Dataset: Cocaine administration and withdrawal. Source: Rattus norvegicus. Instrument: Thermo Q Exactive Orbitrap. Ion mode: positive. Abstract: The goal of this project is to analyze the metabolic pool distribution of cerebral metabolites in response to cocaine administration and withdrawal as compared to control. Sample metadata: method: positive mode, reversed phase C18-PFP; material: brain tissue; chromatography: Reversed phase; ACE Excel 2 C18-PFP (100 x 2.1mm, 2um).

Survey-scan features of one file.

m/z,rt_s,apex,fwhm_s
288.3,350,3.5e4,12
256.3,350,3.0e4,8
871.5,350,1.1e5,19
640.1,350,5.8e4,6
714.3,350,4.3e4,10
614.5,350,4.2e4,6
374.2,350,3.9e4,3
634.3,350,3.3e4,5
375.1,350,3.2e4,4
865.8,350,2.5e4,5
598.5,351,6.7e4,2
615.3,351,4.7e4,3
633.3,351,4.7e4,3
882.9,351,4.2e4,5
217.1,351,4.0e4,13
902.7,351,4.0e4,4
379.1,351,4.0e4,2
687.5,351,3.7e4,4
695.6,351,3.7e4,5
920.5,351,3.6e4,28
406.4,351,3.2e4,4
673.6,351,3.2e4,6
582.3,351,2.9e4,5
745.3,351,2.8e4,3
808.6,351,2.7e4,8
631.5,351,2.7e4,3
925.6,351,2.6e4,3
853.5,351,2.6e4,5
794.4,351,1.1e5,9
815.8,351,7.2e4,2
663.4,351,5.5e4,5
377.0,351,5.3e4,3
613.7,351,4.9e4,6
408.4,351,4.7e4,3
689.6,351,4.6e4,2
284.4,351,4.5e4,2
670.5,351,3.7e4,5
405.6,351,3.1e4,3
630.2,351,2.6e4,3
635.4,351,2.6e4,4
416.6,352,8.4e4,2
614.1,352,7.1e4,5
104.2,352,7.0e4,2
872.5,352,4.6e4,8
641.2,352,4.4e4,6
880.6,352,4.1e4,3
809.7,352,3.9e4,4
397.3,352,3.6e4,3
577.5,352,2.8e4,7
758.5,352,2.8e4,5
610.3,352,7.9e4,12
691.2,352,4.9e4,21
401.2,352,4.0e4,4
904.2,352,3.2e4,5
619.7,353,4.6e4,6
885.2,353,4.2e4,2
615.6,353,4.0e4,7
894.3,353,3.3e4,5
991.8,353,3.0e4,2
608.4,353,1.0e5,34
621.2,353,8.2e4,3
371.2,353,7.4e4,4
370.4,353,6.6e4,5
875.7,353,5.8e4,4
619.2,353,4.9e4,4
887.2,353,4.7e4,4
623.3,353,3.5e4,3
903.8,353,3.4e4,31
780.6,353,3.4e4,4
799.7,353,3.3e4,5
946.6,353,3.2e4,5
368.4,353,3.2e4,2
609.4,354,7.0e4,20
632.3,354,4.8e4,7
372.3,354,4.5e4,5
716.3,354,4.4e4,6
603.3,354,4.2e4,6
283.2,354,3.6e4,3
373.1,354,3.6e4,4
367.4,354,3.4e4,4
797.4,354,2.8e4,3
777.2,354,2.7e4,3
407.4,354,2.6e4,6
393.4,354,8.1e4,3
160.4,354,5.0e4,4
387.3,354,4.9e4,2
770.7,354,4.6e4,2
757.6,354,2.6e4,3
359.2,354,9.4e4,3
738.4,354,8.6e4,4
750.6,354,3.6e4,3
977.6,354,3.0e4,2
737.9,355,6.5e4,2
714.0,356,4.0e4,4
181.0,357,1.1e5,4
193.1,357,3.9e4,5
882.4,358,7.0e4,4
288.7,358,4.5e4,3
282.8,358,3.5e4,4
452.9,358,7.0e4,3
893.8,358,2.9e4,3
906.3,358,2.5e4,4
265.0,359,1.1e5,3
459.2,359,6.8e4,3
864.5,359,6.5e4,4
96.2,359,6.1e4,6
888.6,359,5.5e4,3
611.3,359,5.4e4,16
903.7,359,4.8e4,3
468.1,359,3.8e4,7
485.2,359,3.5e4,6
674.1,359,3.2e4,5
878.2,359,3.2e4,2
512.4,359,3.0e4,4
868.0,359,2.9e4,2
496.1,359,1.2e5,3
185.1,359,1.2e5,3
681.1,359,9.2e4,1
453.4,359,8.5e4,4
153.2,359,7.3e4,3
901.5,359,6.6e4,2
825.6,359,5.9e4,3
891.1,359,5.8e4,2
605.0,359,5.5e4,2
484.8,359,5.4e4,4
614.8,359,4.9e4,3
956.1,359,4.7e4,2
483.9,359,4.5e4,2
905.8,359,4.4e4,4
933.3,359,4.2e4,2
742.3,359,4.2e4,3
953.9,359,4.1e4,2
930.0,359,4.0e4,2
950.9,359,3.5e4,4
969.9,359,3.2e4,2
731.4,359,3.1e4,6
750.4,359,3.1e4,2
631.3,359,3.1e4,3
633.3,359,2.8e4,10
684.5,359,2.8e4,5
926.2,359,2.5e4,5
626.9,360,1.2e5,2
687.1,360,1.2e5,2
690.0,360,1.2e5,5
438.8,360,1.1e5,3
800.7,360,1.0e5,3
696.3,360,8.5e4,3
603.4,360,8.5e4,2
604.4,360,7.7e4,3
827.6,360,7.6e4,3
881.6,360,5.9e4,3
886.3,360,5.8e4,2
694.3,360,5.8e4,3
440.0,360,5.7e4,5
680.5,360,5.4e4,3
883.7,360,5.0e4,1
858.5,360,4.8e4,4
711.8,360,4.7e4,2
796.6,360,4.5e4,5
798.0,360,4.5e4,4
958.2,360,4.2e4,2
741.9,360,3.9e4,3
529.7,360,3.6e4,7
525.9,360,3.5e4,4
907.3,360,3.4e4,4
895.6,360,3.2e4,4
421.6,360,3.2e4,5
903.0,360,3.0e4,4
877.9,360,3.0e4,4
407.6,360,3.0e4,10
917.6,360,2.9e4,3
494.4,360,2.7e4,6
688.6,360,1.2e5,2
687.8,360,9.9e4,2
428.2,360,9.8e4,2
510.1,360,4.6e4,3
915.6,360,3.9e4,2
675.1,360,3.1e4,3
710.7,360,3.0e4,4
880.7,360,2.8e4,2
506.2,361,1.2e5,2
692.3,361,1.1e5,1
428.8,361,7.4e4,4
528.4,361,5.9e4,5
535.8,361,4.7e4,3
532.6,361,4.4e4,4
502.6,361,4.0e4,4
429.9,361,3.9e4,2
534.6,361,3.7e4,2
526.5,361,3.6e4,3
536.3,361,3.5e4,5
661.3,361,3.5e4,5
550.5,361,3.0e4,6
592.3,361,2.8e4,19
776.6,361,2.7e4,2
730.4,361,2.7e4,2
738.3,361,2.7e4,5
691.2,361,6.7e4,4
534.0,361,4.8e4,4
577.3,361,3.0e4,7
